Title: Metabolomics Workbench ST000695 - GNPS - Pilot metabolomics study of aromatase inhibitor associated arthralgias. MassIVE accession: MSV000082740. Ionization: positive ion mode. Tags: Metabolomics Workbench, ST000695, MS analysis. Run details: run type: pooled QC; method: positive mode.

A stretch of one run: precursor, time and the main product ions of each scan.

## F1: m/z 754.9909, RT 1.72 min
peak(104.1080, 6)
peak(184.0728, 9)
peak(459.2458, 26)
peak(478.3206, 6)
peak(496.3378, 75)
peak(518.3193, 100)
peak(754.9935, 50)

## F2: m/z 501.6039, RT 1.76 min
peak(86.0964, 23)
peak(104.1087, 37)
peak(184.0710, 41)
peak(186.0725, 17)
peak(187.0780, 41)
peak(313.2853, 20)
peak(420.3774, 45)
peak(442.2726, 100)
peak(483.3286, 18)
peak(484.3831, 38)

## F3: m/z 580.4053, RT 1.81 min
peak(184.0739, 13)
peak(504.3451, 5)
peak(522.3560, 100)
peak(580.4069, 12)

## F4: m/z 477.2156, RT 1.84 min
peak(117.0098, 5)
peak(147.0213, 4)
peak(165.0300, 14)
peak(183.0401, 23)
peak(229.0018, 52)
peak(379.1029, 16)
peak(417.1570, 3)
peak(435.1671, 100)
peak(477.2140, 50)

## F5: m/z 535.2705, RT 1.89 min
peak(59.0619, 43)
peak(104.1085, 31)
peak(195.0362, 22)
peak(255.1584, 26)
peak(341.2679, 92)
peak(341.3019, 15)
peak(475.2216, 67)
peak(476.2297, 100)
peak(517.4236, 18)
peak(518.2657, 93)

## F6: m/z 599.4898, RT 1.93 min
peak(59.0634, 4)
peak(319.1952, 100)
peak(337.2064, 21)
peak(526.2854, 3)
peak(599.4943, 24)

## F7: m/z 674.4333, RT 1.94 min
peak(184.0728, 25)
peak(195.0377, 3)
peak(480.3452, 22)
peak(533.8329, 2)
peak(534.3438, 4)
peak(614.1776, 13)
peak(616.1686, 3)
peak(638.1610, 2)
peak(639.4880, 3)
peak(674.4373, 100)

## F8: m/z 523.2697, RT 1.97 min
peak(86.0977, 3)
peak(104.1078, 23)
peak(105.1105, 5)
peak(125.0002, 5)
peak(184.0734, 100)
peak(185.0766, 29)
peak(340.2946, 4)
peak(505.3493, 46)
peak(523.2656, 7)

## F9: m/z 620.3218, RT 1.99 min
peak(184.0742, 15)
peak(426.3531, 9)
peak(445.2116, 6)
peak(457.2012, 4)
peak(465.1778, 6)
peak(501.2277, 4)
peak(504.2786, 4)
peak(560.3031, 7)
peak(618.3483, 4)
peak(620.3275, 100)

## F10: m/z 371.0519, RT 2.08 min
peak(73.0502, 17)
peak(116.9669, 29)
peak(195.0355, 71)
peak(266.9975, 60)
peak(268.2616, 24)
peak(281.0531, 11)
peak(311.0013, 38)
peak(329.0073, 21)
peak(355.0731, 99)
peak(371.0547, 100)

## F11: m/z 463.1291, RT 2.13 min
peak(149.0449, 12)
peak(207.0320, 27)
peak(223.0642, 60)
peak(267.0025, 12)
peak(281.0515, 100)
peak(297.0845, 42)
peak(341.0154, 15)
peak(355.0693, 33)
peak(371.1028, 33)
peak(463.1296, 14)

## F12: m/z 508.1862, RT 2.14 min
peak(104.1078, 36)
peak(184.0732, 20)
peak(322.0307, 18)
peak(323.0308, 18)
peak(378.0966, 34)
peak(379.0957, 63)
peak(434.1559, 31)
peak(435.1595, 100)
peak(491.2212, 88)
peak(508.1870, 64)
